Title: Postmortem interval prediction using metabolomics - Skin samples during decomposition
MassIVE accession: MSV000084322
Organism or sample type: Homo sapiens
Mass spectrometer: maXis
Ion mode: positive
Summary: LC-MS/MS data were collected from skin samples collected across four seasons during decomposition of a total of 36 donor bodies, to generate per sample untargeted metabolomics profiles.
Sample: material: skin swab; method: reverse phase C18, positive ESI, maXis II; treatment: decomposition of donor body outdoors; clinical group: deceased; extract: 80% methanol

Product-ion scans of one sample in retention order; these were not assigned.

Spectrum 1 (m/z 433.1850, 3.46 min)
{"msms": [[95.0729,19],[107.0493,32],[133.0522,20],[137.0466,61],[145.0567,19],[149.0977,20],[151.0758,16],[158.0811,16],[164.1132,17],[177.0895,23],[185.0452,18],[197.1391,20],[233.0725,43],[237.0897,16],[243.1895,17],[295.1555,20],[416.2325,19],[433.1838,100]]}

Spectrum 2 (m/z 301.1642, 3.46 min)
{"msms": [[107.0491,36],[108.0493,40],[115.0742,23],[139.0720,22],[155.0685,26],[160.9481,26],[169.0783,23],[169.1138,28],[181.1258,20],[185.0934,30],[187.1121,21],[221.1139,20],[227.1273,100],[268.0085,21],[281.1513,21],[283.1138,36],[283.1583,54],[299.2371,40]]}

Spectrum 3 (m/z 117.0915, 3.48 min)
{"msms": [[89.0556,35],[117.0922,100]]}

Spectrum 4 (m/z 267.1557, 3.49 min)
{"msms": [[85.0175,14],[111.0500,16],[111.0829,17],[137.0953,11],[167.1137,18],[175.1116,10],[179.0987,17],[181.1335,13],[196.0865,18],[215.0210,14],[215.1423,11],[222.1177,17],[237.1569,15],[247.2422,13],[250.1545,24],[250.1898,13],[265.1468,13],[267.1521,100]]}

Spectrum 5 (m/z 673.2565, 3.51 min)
{"msms": [[81.0363,20],[137.0596,23],[149.0575,21],[151.0043,29],[151.0377,43],[163.0710,59],[181.0497,100],[182.0607,21],[199.0574,26],[219.1302,24],[287.1241,23],[293.1470,21],[313.0910,95],[332.1651,27],[343.0726,20],[343.1125,26],[343.1553,47],[361.1728,21]]}

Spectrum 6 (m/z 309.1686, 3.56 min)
{"msms": [[74.8975,22],[95.0891,35],[105.0345,34],[111.0470,28],[153.0903,21],[163.0726,22],[173.0969,29],[182.0634,23],[232.1334,23],[266.1755,24],[275.1681,33],[289.2178,22],[291.1534,24],[292.2236,84],[293.1864,33],[293.2182,29],[307.1632,32],[309.1680,100]]}

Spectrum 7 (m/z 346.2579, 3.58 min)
{"msms": [[93.0753,36],[105.0323,66],[137.0966,46],[139.1154,62],[155.1058,51],[160.1122,31],[160.1331,32],[163.0762,100],[164.0787,34],[173.1116,33],[177.0316,25],[178.1250,33],[195.1438,51],[232.1480,24],[291.1715,27],[310.1591,29],[311.2181,53],[328.2440,26]]}

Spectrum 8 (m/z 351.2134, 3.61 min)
{"msms": [[163.1254,26],[165.0857,19],[169.0568,20],[178.0902,23],[179.1012,25],[209.0253,19],[211.1372,19],[212.0995,22],[235.1499,19],[263.1796,19],[289.1541,21],[293.2984,20],[308.1517,20],[315.1726,20],[333.2869,19],[333.3109,29],[349.1529,47],[351.2145,100]]}

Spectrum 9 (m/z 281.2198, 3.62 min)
{"msms": [[95.0805,48],[107.0330,27],[149.0538,27],[165.1149,26],[165.1404,29],[177.1639,25],[199.1592,34],[206.0943,23],[209.1783,23],[221.0503,34],[226.2197,23],[235.1710,25],[245.1223,28],[247.2304,24],[250.1132,22],[263.2009,100],[264.0797,22],[279.2156,21]]}

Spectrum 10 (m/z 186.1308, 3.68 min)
{"msms": [[107.0494,37],[107.0804,38],[117.0695,51],[121.1061,32],[123.1022,52],[132.9617,11],[145.1126,26],[163.1120,100],[168.0982,29],[171.1034,28],[172.9966,14],[181.1242,35],[182.1098,23]]}

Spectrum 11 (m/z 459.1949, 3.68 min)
{"msms": [[129.0598,18],[133.0822,33],[218.0857,20],[219.0693,24],[233.0813,71],[234.0759,26],[245.1452,21],[246.1320,19],[249.1080,100],[249.1496,27],[250.1180,18],[270.1205,22],[275.1244,20],[314.1443,20],[339.1666,18],[441.3451,18],[457.1920,18],[457.2535,26]]}

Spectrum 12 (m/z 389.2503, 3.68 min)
{"msms": [[111.0402,8],[112.0869,8],[137.0490,12],[155.0692,9],[167.0732,7],[227.1068,14],[227.1282,9],[228.1304,8],[233.0617,8],[245.1126,7],[245.2114,8],[262.0674,7],[337.1069,10],[373.1316,7],[373.1859,20],[387.1184,10],[387.1813,10],[389.2508,100]]}

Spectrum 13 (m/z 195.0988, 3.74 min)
{"msms": [[101.0622,7],[133.0780,12],[163.0106,8],[163.0428,21],[177.1264,14],[179.1138,9],[190.9839,10],[195.0983,100]]}

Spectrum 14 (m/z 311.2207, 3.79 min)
{"msms": [[93.0733,22],[95.0891,28],[107.0840,25],[119.0849,26],[125.0946,29],[127.0778,42],[137.0641,26],[151.1177,25],[169.1110,22],[183.0890,25],[193.1374,25],[211.1589,54],[246.1529,32],[275.2039,32],[277.1816,37],[293.2090,100],[295.1545,29],[295.1792,30]]}

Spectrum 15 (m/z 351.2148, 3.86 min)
{"msms": [[165.0731,65],[166.0514,60],[175.1496,67],[179.0880,49],[193.1578,63],[238.1442,50],[242.1421,49],[249.1549,48],[268.0291,53],[291.1140,50],[297.1590,48],[315.1853,72],[316.1860,80],[332.9890,62],[334.2046,78],[335.1980,90],[349.1396,46],[349.1931,100]]}

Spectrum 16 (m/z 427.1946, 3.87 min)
{"msms": [[85.0657,16],[114.0380,21],[116.0731,22],[125.0558,27],[154.0945,15],[159.1172,18],[163.0742,16],[197.1001,23],[209.1215,16],[233.0888,17],[251.1216,21],[290.0841,14],[290.1928,15],[293.0886,21],[373.1388,15],[395.2166,15],[425.2263,18],[427.1938,100]]}

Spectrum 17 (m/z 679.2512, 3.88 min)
{"msms": [[93.0685,3],[95.0476,3],[107.0878,3],[109.0511,4],[291.1703,4],[331.1914,5],[335.1792,3],[337.1071,47],[338.1060,8],[339.1045,3],[351.1869,3],[363.2043,4],[365.0510,7],[365.1388,100],[366.1326,16],[465.1824,3],[583.3403,3],[676.3531,3]]}

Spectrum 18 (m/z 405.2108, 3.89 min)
{"msms": [[105.0353,28],[151.0977,23],[159.1227,19],[163.0686,24],[163.0937,25],[217.1077,25],[227.1247,52],[228.1328,26],[245.1357,68],[253.1140,21],[269.1171,31],[367.1022,27],[381.1256,19],[386.1876,19],[386.2207,21],[386.2570,21],[387.2048,100],[398.6735,19]]}

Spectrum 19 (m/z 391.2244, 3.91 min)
{"msms": [[95.0584,10],[97.1034,15],[111.0407,11],[111.0849,18],[125.0937,11],[131.0807,11],[166.0449,11],[170.0884,10],[175.0978,13],[189.1274,16],[203.1323,16],[213.1198,11],[231.1206,35],[296.2252,11],[355.1978,26],[373.2245,100],[374.2215,37],[389.2385,12]]}

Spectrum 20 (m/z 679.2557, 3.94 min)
{"msms": [[191.1178,4],[213.1129,5],[237.1667,6],[247.1350,8],[335.1664,7],[337.1000,52],[338.1070,13],[341.2332,5],[364.9793,5],[365.0235,10],[365.1348,100],[366.1396,28],[367.1359,7],[377.1906,5],[386.2530,4],[387.1732,5],[393.2136,7],[566.2051,4]]}

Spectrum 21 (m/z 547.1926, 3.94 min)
{"msms": [[123.0322,7],[149.0308,5],[233.0826,21],[261.1112,11],[272.1349,6],[277.0263,6],[307.1526,9],[309.1470,6],[310.2090,6],[325.1664,5],[335.1898,6],[337.1028,100],[338.0626,11],[338.0970,14],[339.1003,9],[377.1962,6],[429.2203,6],[545.2954,6]]}

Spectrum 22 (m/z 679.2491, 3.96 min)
{"msms": [[83.0486,4],[119.0882,4],[169.1264,4],[183.1193,4],[219.0951,4],[231.1286,3],[241.1285,5],[249.0955,4],[335.1915,3],[337.1016,81],[338.0999,15],[339.1025,5],[363.2152,3],[365.0043,4],[365.1366,100],[366.1335,18],[366.2459,4],[367.1515,5]]}

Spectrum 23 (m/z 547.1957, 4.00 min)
{"msms": [[179.0406,8],[208.1588,6],[213.1477,7],[233.0849,8],[261.1079,13],[269.0902,6],[283.1222,7],[307.1475,6],[309.1486,6],[309.2023,18],[313.0861,7],[331.0681,7],[337.1017,100],[338.0993,30],[339.1173,9],[340.1183,8],[537.6882,7],[545.2510,10]]}

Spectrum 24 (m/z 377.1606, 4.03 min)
{"msms": [[105.0342,56],[149.0585,43],[160.9730,28],[160.9919,47],[179.0060,23],[192.0581,20],[193.1206,13],[197.0045,41],[215.0204,15],[258.1021,100],[265.1409,13],[295.0528,26],[295.0908,29],[296.0798,20],[298.1028,14],[313.0403,21],[313.0911,40],[375.2173,22]]}

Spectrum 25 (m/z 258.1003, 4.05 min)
{"msms": [[105.0313,72],[125.0997,23],[160.9895,24],[163.0798,83],[163.1058,17],[164.0765,100],[191.0531,16],[193.0581,16],[197.0001,41],[209.0653,39],[214.8974,21],[215.0211,51],[221.1076,16],[221.1579,24],[239.1194,19],[240.1339,46],[241.1378,27],[250.0799,19]]}

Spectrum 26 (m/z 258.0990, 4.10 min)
{"msms": [[105.0344,54],[117.0957,22],[118.0938,19],[160.9832,37],[163.0747,100],[164.0753,75],[165.0755,29],[178.9816,21],[178.9961,20],[191.0475,23],[196.9748,17],[197.0096,53],[197.0748,13],[215.0197,89],[239.1254,15],[240.1311,43],[241.1230,16],[258.0988,56]]}

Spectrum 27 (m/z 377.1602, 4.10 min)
{"msms": [[105.0318,11],[149.0600,5],[160.9919,23],[179.0025,7],[191.0646,6],[197.0119,14],[197.0808,3],[208.0612,3],[209.0637,4],[215.0241,7],[258.0996,100],[259.0982,11],[277.0663,10],[277.1440,3],[295.0856,20],[296.0766,5],[313.0931,9],[319.0464,4]]}

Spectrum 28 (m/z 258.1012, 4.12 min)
{"msms": [[105.0336,21],[106.0375,39],[117.0919,20],[118.0940,26],[163.0541,28],[163.0793,25],[164.0780,100],[165.0718,21],[179.0021,29],[196.9879,39],[197.0080,49],[215.0125,94],[233.0311,27],[239.1308,47],[240.1390,28],[241.1362,32],[255.0384,23],[258.1024,72]]}

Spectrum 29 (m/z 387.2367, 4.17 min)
{"msms": [[83.0830,70],[101.0955,60],[149.0482,78],[155.1017,72],[163.1145,86],[167.0608,72],[173.0916,64],[181.1230,62],[227.0627,83],[229.1453,63],[267.1063,56],[273.1125,64],[317.1861,67],[328.1611,55],[351.1983,68],[351.2418,100],[370.2373,56],[385.2368,62]]}

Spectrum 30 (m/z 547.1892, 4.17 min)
{"msms": [[181.0517,6],[189.0989,5],[233.0816,19],[234.0784,7],[236.0927,5],[241.1500,5],[259.0896,6],[261.1027,8],[279.1329,5],[309.1154,5],[309.1824,6],[326.1366,5],[337.0463,7],[337.1027,100],[338.0829,6],[338.1171,18],[374.7212,6],[527.3138,5]]}

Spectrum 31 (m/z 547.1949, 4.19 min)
{"msms": [[85.0733,5],[89.0608,4],[107.0735,5],[183.1070,6],[233.0459,6],[233.0802,19],[251.0987,4],[261.1039,5],[269.1710,4],[275.0863,6],[280.1187,8],[305.1700,5],[309.2073,5],[337.0258,5],[337.1030,100],[338.1115,30],[545.3196,5],[545.3618,5]]}

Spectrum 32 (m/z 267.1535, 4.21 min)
{"msms": [[95.0767,2],[105.0234,11],[109.0987,5],[127.1109,8],[137.0442,8],[152.1443,7],[171.0233,9],[174.0172,6],[185.1171,8],[207.1403,9],[208.1042,7],[249.0825,6],[249.1396,5],[250.1195,5],[251.1944,16],[267.1524,100]]}

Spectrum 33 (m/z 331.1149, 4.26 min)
{"msms": [[105.0422,11],[141.0924,8],[149.0006,6],[149.0600,100],[167.1077,6],[169.0506,5],[169.1125,7],[184.1421,8],[185.1226,9],[209.1153,6],[234.0853,5],[295.2277,14],[301.0889,6],[311.1797,11],[311.2190,6],[313.1581,7],[315.1207,7],[329.2327,6]]}

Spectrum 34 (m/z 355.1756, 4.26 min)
{"msms": [[102.0643,10],[126.0902,12],[146.0660,10],[157.1055,15],[159.0672,13],[175.0574,12],[175.1060,10],[176.1288,15],[192.9825,11],[203.1443,11],[235.1378,100],[236.1351,20],[236.2036,11],[245.0673,15],[248.2018,10],[252.0758,11],[283.1613,12],[305.1268,14]]}

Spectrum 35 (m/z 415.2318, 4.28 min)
{"msms": [[97.0981,14],[109.0588,8],[125.1014,12],[130.1231,10],[153.0989,12],[171.1024,10],[175.1173,12],[189.1113,24],[194.1201,8],[209.1398,8],[227.1167,9],[231.1119,7],[261.1087,33],[379.2509,8],[395.2185,7],[397.1909,13],[413.1531,9],[415.2277,100]]}

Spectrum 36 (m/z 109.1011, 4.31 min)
{"msms": [[109.0747,14],[109.1026,100]]}

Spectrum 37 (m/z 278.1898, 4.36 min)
{"msms": [[86.0741,50],[98.0845,39],[105.0262,18],[178.0762,28],[179.0553,31],[179.0766,39],[181.1286,28],[191.0889,100],[197.0069,47],[201.0400,42],[217.1171,35],[218.0964,35],[220.1035,20],[233.1320,27],[235.1608,33],[243.1745,35],[261.0358,33],[273.1068,30]]}

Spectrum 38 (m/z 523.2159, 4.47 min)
{"msms": [[123.0541,11],[183.1170,12],[201.1266,37],[223.1156,20],[233.0767,11],[328.2097,11],[335.2773,13],[361.9348,13],[365.1432,18],[371.1963,11],[403.1666,17],[431.1512,11],[463.2021,21],[464.1878,19],[520.2954,16],[521.1439,11],[521.3157,18],[523.2139,100]]}

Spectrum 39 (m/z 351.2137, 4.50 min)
{"msms": [[155.1092,35],[176.1101,39],[185.1566,52],[209.1918,41],[211.1521,37],[219.1042,44],[221.0597,50],[222.0377,49],[229.1372,57],[255.0794,57],[277.1933,38],[304.1893,67],[317.1447,55],[332.1832,65],[349.1178,49],[349.1545,93],[349.1730,94],[349.1958,100]]}

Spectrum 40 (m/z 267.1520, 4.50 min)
{"msms": [[95.0830,100],[99.0411,86],[125.1165,58],[141.0491,23],[151.0454,77],[179.1645,62],[194.1910,62],[215.0301,54],[221.1815,51]]}

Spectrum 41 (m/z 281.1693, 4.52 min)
{"msms": [[105.0335,100],[111.0837,46],[135.0825,86],[137.1002,55],[163.1497,55],[165.0884,53],[197.0585,61],[207.0771,56],[209.0768,62],[211.0708,46],[213.0597,66],[218.1211,47],[225.0899,47],[247.2424,50],[263.1642,75],[263.1946,50],[265.2134,43],[267.0286,45]]}

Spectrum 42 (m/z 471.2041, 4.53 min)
{"msms": [[127.1141,8],[128.1138,10],[163.0635,7],[165.0539,6],[217.1695,7],[233.0786,33],[261.0519,7],[261.1114,100],[262.1183,12],[263.1579,7],[267.0474,7],[295.1725,6],[317.1518,7],[320.1859,6],[340.2104,7],[409.2589,6],[432.0865,6],[469.2327,10]]}

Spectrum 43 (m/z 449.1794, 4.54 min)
{"msms": [[149.1064,8],[163.0734,7],[164.0793,7],[167.0767,9],[189.0884,9],[195.1018,8],[201.1348,6],[233.0765,10],[237.1289,7],[246.1477,10],[248.2447,6],[258.1595,10],[271.1011,6],[275.1821,13],[320.0685,7],[447.1857,6],[447.2664,12],[449.1780,100]]}

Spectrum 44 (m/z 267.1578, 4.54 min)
{"msms": [[97.0861,48],[105.0335,56],[109.1027,64],[119.0725,53],[121.0609,58],[123.1154,52],[165.0896,35],[167.1459,16],[189.1288,46],[190.1136,23],[196.9683,34],[222.1486,37],[233.1237,30],[249.1337,46],[249.2163,24],[250.1344,19],[251.1599,100],[265.2173,37]]}

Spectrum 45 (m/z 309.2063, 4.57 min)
{"msms": [[95.0799,15],[135.0813,21],[151.0665,19],[151.1049,17],[167.1444,19],[173.1364,15],[175.0524,18],[177.0902,16],[187.1069,15],[189.1156,17],[247.0853,15],[250.1311,14],[271.1412,15],[287.0939,14],[291.1941,35],[292.2028,15],[307.1500,38],[309.2019,100]]}

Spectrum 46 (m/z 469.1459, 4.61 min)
{"msms": [[117.0969,9],[124.1090,10],[133.0798,11],[172.1382,11],[193.8655,9],[227.1334,9],[233.0490,21],[233.0761,11],[261.1109,100],[277.0608,11],[281.1630,10],[282.1137,9],[290.1725,10],[301.2083,11],[312.1574,10],[405.2020,10],[433.2659,12],[453.2690,10]]}

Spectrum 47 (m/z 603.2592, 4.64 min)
{"msms": [[163.0755,12],[226.1152,10],[261.0776,13],[261.1130,37],[265.1307,9],[303.0552,10],[337.0992,11],[338.1104,11],[360.1199,13],[365.1375,100],[366.1037,15],[366.1395,21],[367.0973,9],[383.2066,9],[397.2557,9],[457.2412,11],[491.2919,8],[559.2804,10]]}

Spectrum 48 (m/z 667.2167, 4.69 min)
{"msms": [[81.0360,3],[165.0521,4],[265.1377,4],[335.0844,4],[335.1760,9],[336.2156,4],[336.9340,4],[337.1060,100],[338.1067,15],[339.1085,7],[350.1756,3],[351.1233,4],[351.1805,4],[352.9808,4],[353.0975,69],[354.1056,15],[354.1483,3],[609.2576,5]]}

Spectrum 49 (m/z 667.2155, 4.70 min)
{"msms": [[123.0758,5],[150.0930,4],[227.1405,5],[310.1771,5],[323.1657,5],[336.9815,5],[337.1035,100],[338.0677,6],[338.1192,10],[351.1941,5],[353.1000,75],[353.1975,21],[354.1003,13],[354.2022,6],[365.1039,5],[527.2591,4],[549.2231,5],[609.2527,6]]}

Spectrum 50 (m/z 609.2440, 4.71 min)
{"msms": [[227.1451,16],[228.1530,13],[247.1831,13],[261.1107,16],[267.1482,32],[271.1887,10],[291.1684,12],[295.0533,10],[296.1626,9],[299.1739,11],[301.0836,9],[337.1071,18],[353.0896,10],[377.6928,15],[429.2044,12],[489.2064,22],[549.2167,42],[609.2474,100]]}

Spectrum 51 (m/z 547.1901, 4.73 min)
{"msms": [[186.0614,4],[233.0490,5],[233.0768,17],[234.0697,3],[234.0850,3],[234.1125,3],[249.1608,3],[261.1129,8],[305.1013,3],[311.1812,3],[337.0312,7],[337.1051,100],[338.1069,27],[424.2070,4],[469.2083,4],[544.3126,3],[545.2362,4],[545.3681,3]]}

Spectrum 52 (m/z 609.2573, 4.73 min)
{"msms": [[95.0790,16],[105.0699,25],[149.0618,16],[186.1305,14],[227.1388,21],[261.1184,21],[337.0817,23],[337.1105,26],[345.1779,16],[369.1810,17],[431.1894,19],[489.2006,17],[490.2250,18],[491.2314,16],[549.2182,37],[550.2287,26],[607.2841,19],[609.2595,100]]}

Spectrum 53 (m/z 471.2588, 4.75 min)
{"msms": [[107.0852,15],[136.1176,20],[163.0950,19],[163.1129,23],[227.1278,66],[233.0721,33],[245.1449,26],[261.0907,39],[261.1157,61],[261.1480,15],[262.0923,15],[283.1491,19],[325.2701,16],[453.2415,100],[454.2210,34],[469.2028,16],[469.2655,20],[469.2973,18]]}

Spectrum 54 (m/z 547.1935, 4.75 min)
{"msms": [[142.1603,2],[143.1018,4],[161.0835,2],[192.1106,2],[233.0755,15],[335.2149,3],[337.0016,4],[337.0269,5],[337.1025,100],[338.0989,12],[373.1886,2],[383.1952,3],[412.3052,3],[415.2223,3],[418.1341,3],[511.2968,3],[529.2726,4],[544.2648,3]]}

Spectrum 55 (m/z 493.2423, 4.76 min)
{"msms": [[95.0872,14],[160.9751,17],[175.0291,16],[177.0098,17],[187.1333,15],[216.0249,17],[223.0791,17],[239.1297,15],[249.0478,19],[267.0493,15],[269.1455,19],[280.1599,18],[338.1886,15],[383.0914,16],[475.4003,18],[490.0703,14],[491.3054,20],[493.2422,100]]}

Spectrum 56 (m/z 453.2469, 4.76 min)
{"msms": [[88.0398,21],[109.0677,24],[139.1109,20],[149.9786,20],[163.0528,18],[183.1050,24],[217.1129,19],[231.1260,21],[233.0423,18],[234.0806,19],[238.1596,19],[259.1166,23],[331.1913,23],[419.2942,25],[433.2684,18],[451.2282,30],[451.2656,33],[453.2536,100]]}

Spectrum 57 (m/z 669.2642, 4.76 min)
{"msms": [[111.0810,73],[141.0535,74],[169.0859,75],[195.0713,73],[273.1508,79],[279.2458,73],[323.2188,85],[337.0814,100],[353.1919,75],[360.7253,75],[369.1964,93],[405.2141,76],[424.9921,91],[435.2805,79],[550.2711,80],[609.2131,100],[667.3045,90],[667.3856,86]]}

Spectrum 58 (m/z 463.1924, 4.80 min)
{"msms": [[81.0669,5],[111.0806,6],[149.0611,8],[162.0579,5],[233.0779,5],[243.0744,7],[251.1269,4],[255.1527,10],[275.1723,5],[280.1736,4],[289.1988,4],[296.2346,5],[347.1069,11],[363.0001,5],[429.2595,6],[461.2398,8],[461.3134,5],[463.1902,100]]}

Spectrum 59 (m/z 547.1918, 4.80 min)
{"msms": [[155.0832,3],[175.1135,4],[227.1509,4],[233.0264,4],[233.0837,9],[248.2065,3],[261.1108,8],[287.0505,4],[319.9196,3],[337.1025,100],[338.1081,28],[339.1214,5],[354.2398,3],[408.0555,3],[429.1723,4],[467.2146,5],[489.1999,3],[545.3347,5]]}

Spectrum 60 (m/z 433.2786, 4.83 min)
{"msms": [[85.1000,6],[121.0364,6],[137.0077,8],[137.0454,42],[139.0553,10],[157.0843,7],[165.1159,5],[195.1828,6],[202.1707,6],[233.1270,8],[266.1436,5],[267.0584,5],[317.2276,5],[415.2292,6],[415.2937,7],[417.2136,8],[431.2243,8],[433.2824,100]]}

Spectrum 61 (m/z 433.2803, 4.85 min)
{"msms": [[109.1021,9],[114.0678,8],[118.0888,8],[137.0475,62],[163.0821,9],[167.0720,12],[236.2189,10],[261.0464,10],[307.6751,9],[344.2339,9],[374.2404,8],[405.2399,19],[411.1743,9],[413.2491,9],[414.2564,8],[415.2604,19],[416.1423,9],[433.2782,100]]}

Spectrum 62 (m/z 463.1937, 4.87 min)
{"msms": [[177.1305,5],[184.0727,6],[195.0132,6],[231.0301,5],[243.0931,15],[244.0815,5],[244.1948,7],[253.1711,5],[263.2437,6],[276.1550,5],[276.1999,8],[280.2617,6],[281.2678,6],[353.0678,5],[444.3069,6],[461.1815,9],[461.2809,9],[463.1965,100]]}

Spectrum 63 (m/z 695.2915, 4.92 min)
{"msms": [[91.0525,65],[167.0792,44],[169.0963,57],[249.1532,49],[314.1687,41],[329.1537,39],[335.1732,40],[349.1713,56],[351.2279,62],[365.1039,55],[379.1635,61],[382.1780,58],[470.2591,39],[575.2516,58],[576.2706,53],[635.2574,100],[636.2722,56],[637.2527,40]]}

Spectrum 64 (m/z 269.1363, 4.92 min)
{"msms": [[113.0939,19],[149.0615,45],[153.0900,26],[163.0600,26],[163.0787,36],[164.1042,16],[168.1837,23],[207.1326,26],[208.1261,21],[211.0889,24],[213.1080,25],[221.1877,16],[251.1549,20],[251.1941,28],[252.1961,22],[253.1525,24],[267.1536,17],[269.1400,100]]}

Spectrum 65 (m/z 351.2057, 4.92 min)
{"msms": [[99.0800,83],[109.0381,96],[139.0844,78],[139.1148,81],[163.0692,59],[169.1391,85],[195.1007,60],[201.1048,65],[202.1610,74],[213.0945,69],[222.2117,71],[233.0566,87],[295.0450,88],[305.2001,60],[333.2148,76],[333.2383,59],[349.1613,92],[349.1999,100]]}

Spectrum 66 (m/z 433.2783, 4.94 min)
{"msms": [[111.0769,3],[114.0697,3],[137.0466,47],[138.0515,3],[160.9921,3],[165.1323,3],[209.1520,4],[227.0709,3],[279.1879,4],[279.2164,3],[414.2757,3],[415.2718,32],[416.2338,4],[416.2724,9],[417.2108,3],[417.2745,4],[431.2052,5],[433.2825,100]]}

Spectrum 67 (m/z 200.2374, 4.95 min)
{"msms": [[147.9621,17],[170.0955,6],[183.1086,11],[200.2337,100]]}

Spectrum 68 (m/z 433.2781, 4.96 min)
{"msms": [[97.1018,4],[99.0428,3],[125.0951,3],[137.0472,31],[138.0216,4],[139.0615,4],[233.1072,3],[247.1661,4],[249.1353,3],[254.1228,3],[279.2342,4],[291.1228,3],[402.2593,3],[415.2511,17],[416.2556,6],[431.2503,7],[431.2891,4],[433.2770,100]]}

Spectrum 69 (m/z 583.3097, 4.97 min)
{"msms": [[109.1014,26],[135.0801,25],[169.0733,33],[238.1467,29],[267.1117,32],[267.1617,49],[281.1476,27],[300.1306,57],[337.1017,100],[343.1354,28],[359.0533,30],[359.1871,27],[363.1720,32],[367.2457,25],[379.2575,48],[428.0650,30],[563.3145,27],[581.3039,31]]}

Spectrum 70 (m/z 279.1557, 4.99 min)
{"msms": [[105.0259,12],[124.1323,14],[131.0841,12],[149.0573,12],[151.1472,16],[167.1073,11],[173.1252,14],[181.0845,13],[195.0880,6],[203.1521,9],[209.1046,10],[219.2135,10],[262.1454,16],[263.0982,9],[277.2036,10],[279.1557,100]]}

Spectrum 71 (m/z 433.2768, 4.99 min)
{"msms": [[97.0288,18],[137.0428,25],[141.0594,21],[141.1280,21],[153.0633,21],[163.0681,18],[173.1314,18],[209.0428,19],[223.0895,19],[236.1022,18],[240.0356,20],[245.1432,22],[262.0894,19],[314.0048,20],[333.1547,18],[337.2870,22],[431.2407,26],[433.2705,100]]}

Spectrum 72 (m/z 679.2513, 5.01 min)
{"msms": [[105.0320,2],[143.0801,2],[247.0964,2],[307.0958,4],[327.2021,2],[337.1029,47],[338.1057,10],[339.0980,4],[354.2147,3],[355.2091,3],[363.2191,2],[363.6958,2],[365.0179,3],[365.1341,100],[365.2063,5],[366.1380,37],[366.1992,3],[661.4034,2]]}

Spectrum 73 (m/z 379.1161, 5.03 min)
{"msms": [[100.0795,65],[163.0990,85],[190.1280,100],[195.1241,76],[199.0491,68],[213.1579,63],[221.9945,66],[228.1314,79],[233.0677,76],[263.0874,67],[263.1997,61],[288.1389,61],[308.2513,72],[311.1970,66],[342.1953,79],[359.2426,89],[361.2059,65],[377.3221,72]]}

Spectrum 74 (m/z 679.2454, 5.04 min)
{"msms": [[103.0541,2],[124.0916,2],[209.0750,4],[243.0269,3],[243.0987,3],[245.1396,2],[337.0475,5],[337.1049,44],[338.1078,10],[339.1117,3],[364.9739,2],[365.1321,100],[365.2252,3],[366.0688,3],[366.1380,25],[367.1479,4],[596.1945,2],[677.3417,2]]}
